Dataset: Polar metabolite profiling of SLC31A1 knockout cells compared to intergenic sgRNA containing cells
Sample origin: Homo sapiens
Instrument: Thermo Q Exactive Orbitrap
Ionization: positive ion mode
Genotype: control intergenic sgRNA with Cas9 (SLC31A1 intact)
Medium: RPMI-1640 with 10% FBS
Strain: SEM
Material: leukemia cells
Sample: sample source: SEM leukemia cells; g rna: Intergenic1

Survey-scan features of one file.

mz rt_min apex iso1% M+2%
229.082 9.61 1.9e6 9 -
104.107 9.65 1.4e7 6 -
233.077 9.65 3.5e6 - -
250.093 9.70 2.0e6 12 -
76.039 9.70 1.5e6 - -
252.107 9.70 1.4e6 10 -
399.144 9.72 2.0e7 15 4
234.077 9.72 1.9e6 - -
106.050 9.72 1.8e6 - -
86.096 9.76 1.3e6 - -
98.984 9.76 1.2e6 - -
125.000 9.78 1.1e7 3 -
184.063 9.78 8.0e6 - -
184.139 9.78 3.8e6 - -
184.005 9.78 3.3e6 - -
216.063 9.78 1.3e6 - -
84.044 9.80 1.4e7 4 -
395.160 9.80 3.8e6 - -
222.029 9.80 2.1e6 - -
102.055 9.82 1.2e7 5 -
184.073 9.84 1.6e9 6 1
367.139 9.84 6.3e7 11 2
262.050 9.84 5.7e7 4 4
149.064 9.84 1.0e7 15 -
427.105 9.84 5.4e6 14 -
98.984 9.84 2.8e6 - -
389.121 9.84 2.1e6 14 -
263.049 9.84 1.8e6 - -
148.060 9.86 1.6e8 0 1
84.044 9.86 1.5e7 3 -
125.000 9.86 1.3e7 3 -
206.055 9.86 9.7e6 6 -
185.070 9.86 5.6e6 - -
154.074 9.86 4.1e6 - -
84.044 9.88 1.5e7 3 -
184.080 9.88 9.8e6 - -
184.008 9.88 5.3e6 6 -
86.096 9.88 2.3e6 - -
184.087 9.90 2.1e6 - -
265.111 9.90 1.5e6 - -
